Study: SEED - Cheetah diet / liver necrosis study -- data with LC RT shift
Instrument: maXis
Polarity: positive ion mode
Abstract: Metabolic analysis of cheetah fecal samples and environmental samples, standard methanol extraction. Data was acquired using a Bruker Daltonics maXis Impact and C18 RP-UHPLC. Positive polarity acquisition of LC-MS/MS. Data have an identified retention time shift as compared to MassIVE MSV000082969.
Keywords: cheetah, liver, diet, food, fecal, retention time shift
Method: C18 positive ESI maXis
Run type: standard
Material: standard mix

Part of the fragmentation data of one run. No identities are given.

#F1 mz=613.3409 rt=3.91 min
613.3409,999
613.2495,24

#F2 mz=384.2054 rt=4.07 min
384.2073,999
89.0615,368
313.1999,314
227.0640,260
233.0741,232

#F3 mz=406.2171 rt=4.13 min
406.2191,999
403.2171,220
280.9406,142
265.0768,136
403.7107,120
404.2108,102
89.0571,100
274.9248,100
262.9328,92

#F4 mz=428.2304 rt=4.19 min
428.2304,999
425.2232,196
425.7194,96
403.2113,73
258.9503,58
133.0851,54
196.0874,53

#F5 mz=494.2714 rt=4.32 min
494.2696,999
491.2634,185
492.2650,128
491.7644,108
133.0839,44
89.0596,34
166.0882,34
177.1120,34
233.0740,32

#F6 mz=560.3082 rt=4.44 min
560.3088,999
557.2973,96
557.8055,56
166.0896,33
558.2921,27
535.2769,25
133.0861,23
89.0614,22

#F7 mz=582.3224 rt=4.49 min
582.3221,999
579.3074,135
177.1101,58
580.3183,40

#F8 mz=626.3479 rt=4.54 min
623.0313,999
626.3475,748
624.0333,266
541.0008,116
623.3365,82
394.9741,44
144.0766,43
622.0246,39
559.0181,39
89.0600,38
477.9895,37
623.8353,33
476.9993,32
456.9923,30
478.9904,30
455.9866,30
133.0831,30
542.0104,25
291.9363,24
475.9918,23
166.0892,23
331.9557,22
289.9434,21
623.9621,19
416.9727,18

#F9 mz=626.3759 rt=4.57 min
623.0316,999
624.0341,248
541.0076,84
89.0604,71
559.0211,54
133.0856,38
540.0104,38
477.9935,37
393.9684,34
477.0109,34
542.0045,31
456.9893,28
478.9893,28
177.1125,26
622.0314,24
414.9834,23
458.9901,22
331.9548,18
394.9694,18
560.0245,18
270.9254,17
135.1005,17
413.9803,16
175.1006,16

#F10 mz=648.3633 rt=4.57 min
648.3600,999
133.0861,86
645.8589,78
645.3500,75
188.1025,34

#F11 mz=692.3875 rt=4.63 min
692.3888,999
133.0853,67
689.3849,67
144.0769,42

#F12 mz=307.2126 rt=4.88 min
137.0085,999
121.0140,877
171.0141,696
153.0020,515
155.0205,239
138.0088,124
139.0035,110
223.1181,105
156.0195,101
123.0090,89
193.0078,89
205.1067,85
172.0152,79
219.0711,79
156.9950,75
249.1086,75
201.0620,70
122.9959,68
139.0265,66
178.8896,62
200.0978,60
118.9940,58
173.0098,54

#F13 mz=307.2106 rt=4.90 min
137.0073,999
171.0129,838
121.0134,670
153.0018,517
155.0186,310
122.0142,130
138.0091,130
172.0145,119
118.9973,109
173.0124,107
223.1172,94
138.9840,90
239.1108,87
123.0087,83
122.9933,77
139.0222,77
154.0030,72
156.9950,72
98.9748,63
162.9721,60
190.9501,54
156.0172,51
163.0225,48
201.0529,47

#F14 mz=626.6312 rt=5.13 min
623.0332,999
624.0347,576
541.0103,121
87.0433,79
478.9902,75
542.0071,75
333.9500,62
133.0881,59
560.0177,54

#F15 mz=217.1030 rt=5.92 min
212.1048,999
184.1145,908
133.9246,578
132.9251,493

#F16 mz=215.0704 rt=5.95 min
212.1069,999
184.1116,976
213.1100,149
185.1154,123
103.0060,110
156.0807,110
84.9970,101
168.0788,66
196.1108,56
84.9591,50
129.0695,36
157.0871,35
190.0507,28
139.0000,25
167.0721,23

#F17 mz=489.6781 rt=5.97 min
342.1171,999
328.1016,589
268.0969,508
333.1125,508
314.0861,327
319.0967,237
343.1197,122
388.1078,94
305.0817,89
269.0996,81
489.6788,74
334.1076,73
370.0965,63
329.1064,48
316.0866,47
298.0765,38
258.0809,36
342.0665,29
294.1001,28
360.0779,28
276.0899,26
378.0866,25
286.1075,24
315.0879,24
280.0655,23
344.1155,22
320.1027,20
240.0704,19
389.1099,19
330.0964,18
335.1068,18
242.1167,15
416.1374,14
371.0988,14
324.0554,14
390.1085,14

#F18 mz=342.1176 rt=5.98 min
268.0977,999
212.1088,166
269.1008,153
334.0966,146
328.1034,142
316.0856,134
298.0770,127
258.0803,120
314.0860,113
280.0646,107
342.1181,102
240.0698,99
319.0981,92
276.0922,83
184.1117,70
333.1119,70
305.0788,66
294.0997,55
317.0922,46
286.1057,38
213.1118,29
324.0561,26
299.0741,25
240.1046,24
270.1035,23
188.9197,22
185.1143,19
281.0740,18
242.1146,17
285.1432,16
292.0875,16
274.0722,15
277.0924,14
301.0901,13
322.0673,13
249.1190,12

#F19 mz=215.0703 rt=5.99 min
184.1132,999
212.1064,906
84.9596,172
213.1095,163
121.0183,80
156.0801,80
84.9965,63
193.0954,63
128.9883,59
185.1196,51

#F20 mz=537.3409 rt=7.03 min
537.3402,999
199.0944,31

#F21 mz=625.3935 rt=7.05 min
622.0301,999
623.0325,297
540.0064,106
625.3936,69
477.9904,58
393.9705,52
558.0161,41
541.0095,33
475.9929,31
331.9529,27
455.9865,24
415.9721,22
289.9403,17
351.9604,17
269.9358,16
413.9800,14
333.9451,13
371.9711,11
309.9481,11
353.9493,10

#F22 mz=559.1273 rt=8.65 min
559.1304,999
357.0692,98
287.0063,45
225.0532,39
356.0736,32
299.0610,31
358.0672,28
224.0644,26
301.0620,26
223.0612,24
302.0621,22
283.0483,20
282.0569,20
285.9972,18
300.0659,17
360.0147,17
242.8459,15

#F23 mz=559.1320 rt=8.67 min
559.1314,999
357.0694,65
223.0644,56
227.0385,43
301.0595,42
285.0142,41
356.0675,40
224.0663,32
225.0592,29
73.0481,26
226.0428,24
287.0074,23
286.0076,22
283.0478,21
299.0616,21
184.8899,20
281.0538,17
359.0626,16
300.0682,16
267.0023,15
269.0023,15
373.0988,14
163.0721,14
242.8471,14
282.0576,12

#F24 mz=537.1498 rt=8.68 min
355.0700,999
285.0104,589
356.0704,538
225.0435,524
223.0638,499
299.0639,472
267.0007,458
73.0466,296
281.0528,200
224.0651,183
371.0967,167
357.0692,159
286.0089,156
300.0633,147
207.0320,112
226.0435,108
301.0694,105
282.2766,77
256.2653,76
303.0219,76
268.9962,72
359.0290,69
297.0834,69
358.0745,61
74.0479,58
372.0924,57
267.9986,54
227.0442,52
287.0027,51
355.9769,51
91.0579,49
123.0410,48

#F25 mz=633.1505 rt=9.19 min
633.1484,999
357.0652,80
356.0692,36
223.0663,34
358.0708,32
299.0601,30
301.0632,28
224.0651,27
355.0706,25
285.0112,23
287.0047,21
225.0429,21
343.0154,20
283.0461,16
373.0980,16
361.0234,16
268.9977,14
267.0032,13
300.0681,13
359.0327,12
432.0879,11
371.1016,10
270.9866,9
447.1121,8

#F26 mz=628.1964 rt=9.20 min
355.0681,999
223.0638,539
299.0620,357
356.0698,291
285.0097,281
357.0669,233
371.1035,215
359.0286,198
225.0440,169
266.9997,167
281.0507,135
286.0070,110
341.0177,107
224.0640,101
297.0819,95
429.0890,90
300.0637,86
149.0455,83
207.0337,79
372.1012,60
121.0145,55
361.0272,54
373.0909,54
342.0214,49
360.0331,48
445.1177,43
73.0468,41
226.0450,38
284.0472,37
283.0449,37
343.0128,37
430.0872,36
197.0773,35
301.0598,35
282.0501,35
298.0848,34

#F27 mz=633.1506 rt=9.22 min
633.1499,999
357.0656,82
355.0684,52
287.0094,37
223.0628,36
358.0749,31
224.0651,31
285.0074,30
300.0620,27
281.0490,26
356.0692,25
301.0591,25
225.0496,22
299.0638,21
343.0209,19
268.0012,17
283.0499,15
373.1000,14
269.0012,13
360.0260,13
73.0460,12
149.0488,12
227.0502,12
266.9974,11
179.0707,11
286.0056,11
431.0899,11
197.0801,10
181.0822,10
501.2589,9
207.0321,9
361.0200,9
341.0251,9
342.0245,9
288.0111,8
359.0680,8

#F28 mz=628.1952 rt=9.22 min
355.0692,999
223.0632,500
299.0613,421
356.0689,393
285.0107,343
359.0288,235
225.0436,234
357.0675,230
281.0504,210
267.0007,176
300.0598,161
371.1019,129
224.0654,125
341.0183,119
301.0602,91
360.0302,85
373.0961,77
342.0226,75
149.0445,73
297.0830,73
73.0481,68
207.0340,59
430.0960,56
282.0486,51
429.0843,51
286.0134,51
167.0541,49
287.0099,49
137.0081,47
372.1010,45
625.3937,44
227.0426,41
121.0149,40
137.0596,39
445.1293,35
91.0571,34

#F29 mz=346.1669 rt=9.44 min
167.9936,999
208.0247,303
123.1166,210
109.1009,159
346.1659,152
169.9910,109
234.0400,75
166.9864,63
168.9949,58
95.0842,42
137.1327,39
136.0252,35

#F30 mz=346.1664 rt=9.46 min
167.9931,999
123.1172,155
109.1022,149
346.1693,123
168.9938,95
81.0705,92
95.0848,83
234.0424,75
208.0267,74
166.9884,65
83.0854,50
169.9882,45

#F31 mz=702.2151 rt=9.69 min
355.0705,999
223.0640,402
299.0645,350
356.0709,340
285.0093,292
359.0303,282
371.1017,274
429.0903,233
341.0197,177
357.0663,154
281.0503,151
372.1032,147
225.0437,120
266.9980,120
430.0873,90
342.0204,85
297.0806,83
360.0312,83
224.0661,75
361.0300,71
343.0164,69
286.0130,62
73.0470,55
283.0462,51
287.0063,50
445.1202,48
373.0907,46
282.0578,44
149.0461,41
167.0550,40
207.0317,40
301.0633,39
358.0726,39
431.0921,39
303.0154,38
227.0435,37

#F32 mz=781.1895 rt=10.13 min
781.1871,999
357.0688,186
355.0688,107
356.0701,99
359.0282,73
373.0978,67
431.0872,64
361.0285,57
341.0190,50
299.0617,46
371.1047,46
372.1033,45
300.0589,40
301.0605,37
358.0762,35
225.0615,33
417.0338,32
281.0565,30
223.0643,27
429.0906,23
193.0851,22
287.0034,21
277.1048,21
224.0628,21
375.0876,20
266.9944,19
268.9920,19

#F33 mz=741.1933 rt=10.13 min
299.0620,999
359.0283,485
281.0511,476
415.0410,258
149.0450,238
225.0433,226
355.0676,202
239.0924,189
341.0179,188
147.0648,169
429.0897,161
360.0291,158
300.0645,148
167.0565,146
221.0852,135
301.0599,106
361.0262,92
344.9782,85
503.1071,84
416.0349,81
417.0397,79
342.0232,73
207.0355,67
240.0943,67
266.9998,64
433.2901,64
282.0546,64
326.9671,62
430.0831,57
285.0134,55
283.0490,54
286.0117,52
345.9796,49
226.0422,47
362.0267,47
295.1052,43

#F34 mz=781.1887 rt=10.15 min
781.1877,999
357.0699,187
355.0700,156
356.0722,115
299.0613,110
223.0628,103
285.0134,61
431.0935,60
300.0629,58
360.0287,50
359.0277,45
371.1024,45
358.0658,44
342.0165,44
361.0271,44
301.0580,43
281.0510,39
373.0937,38
286.0121,37
224.0676,35
282.0510,35
372.1019,33
343.0124,32
266.9985,28
430.0904,25
359.0589,25
267.9998,24
374.0938,24
416.0296,20
362.0268,20
167.0558,19
779.4872,19
375.0973,17
641.3651,17
341.0146,16
445.1171,16

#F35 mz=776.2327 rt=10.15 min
355.0709,999
356.0709,399
299.0638,319
359.0289,302
223.0638,279
371.1021,254
281.0503,229
285.0074,221
429.0877,166
341.0214,165
357.0695,131
430.0890,126
224.0636,122
266.9988,114
300.0598,107
73.0485,103
297.0831,102
415.0361,87
372.1019,86
445.1243,86
373.0940,84
431.0842,84
149.0441,81
225.0429,76
360.0359,76
416.0368,65
167.0540,53
282.0511,50
358.0687,49
361.0279,47
287.0080,47
301.0624,44
447.1155,40
342.0182,40
344.9801,39
147.0619,37

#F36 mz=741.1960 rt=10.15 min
299.0615,999
281.0500,568
359.0301,432
341.0178,324
415.0393,318
147.0651,253
149.0426,220
360.0285,204
225.0409,200
239.0917,198
167.0556,172
300.0640,170
221.0839,169
285.0117,153
266.9980,150
355.0706,135
301.0591,128
282.0497,122
344.9833,120
342.0150,119
240.0951,115
429.0921,110
416.0374,109
207.0314,109
356.0768,104
283.0473,97
361.0236,93
433.2947,88
357.0616,81
209.0788,77
503.1100,72
417.0400,70
73.0464,67
345.9874,65
222.0848,62
625.3731,59

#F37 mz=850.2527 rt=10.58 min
355.0703,999
371.1002,333
356.0704,327
299.0630,296
359.0282,247
357.0673,222
429.0872,203
223.0645,190
285.0082,181
372.1013,150
281.0497,148
445.1198,142
267.0013,111
360.0287,107
430.0885,100
373.0986,93
341.0205,87
297.0837,85
300.0639,82
361.0306,66
225.0420,62
73.0477,58
224.0637,55
149.0436,54
301.0607,53
287.0096,51
283.0504,49
431.0853,47
447.1205,46
342.0189,43
415.0335,42
358.0700,41
286.0114,38
282.0520,36
298.0880,35
239.0952,34

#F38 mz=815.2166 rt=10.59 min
355.0687,999
299.0624,602
239.0941,385
356.0693,353
149.0441,294
281.0512,261
415.0384,252
147.0651,196
359.0245,193
357.0719,190
221.0840,185
167.0564,170
225.0405,159
300.0640,125
285.0096,117
73.0486,113
301.0599,93
222.0844,89
429.0889,82
360.0287,80
240.0982,79
341.0146,79
282.0519,77
361.0290,73
207.0343,69
345.9769,64
286.0140,63
267.9961,62
267.0011,60
295.1068,57
418.9930,53
400.9810,52
503.1150,52
226.0441,49
373.0807,49
223.0835,49

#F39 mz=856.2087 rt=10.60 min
856.2083,999
355.0692,589
356.0688,412
357.0655,338
299.0605,256
358.0692,181
371.0982,165
301.0555,163
372.1015,159
361.0245,141
283.0503,132
224.0631,130
285.0096,127
359.0328,122
282.0503,116
73.0476,111
223.0618,101
431.0979,99
373.1017,98
225.0441,96
287.0072,83
302.0573,75
374.0922,70
362.0219,70
447.1205,68
432.0883,67
281.0513,64
149.0433,63
429.0836,62
300.0620,61
353.1221,59
209.0799,58
226.0436,56
342.0071,56
360.0321,54
415.0392,54

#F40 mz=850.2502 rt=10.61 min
355.0711,999
356.0705,412
299.0612,317
371.1020,298
223.0634,272
359.0302,253
429.0908,228
341.0172,194
357.0657,180
285.0105,134
281.0509,126
445.1206,114
372.1005,95
373.0929,93
297.0842,90
360.0316,85
430.0868,83
431.0883,80
225.0471,78
267.0000,72
282.0518,65
342.0150,61
300.0649,61
361.0214,58
446.1185,55
224.0657,55
73.0479,54
207.0359,54
286.0088,53
343.0103,51
239.0957,40
324.9899,39
167.0557,38
147.0647,37
416.0226,33
190.8992,29
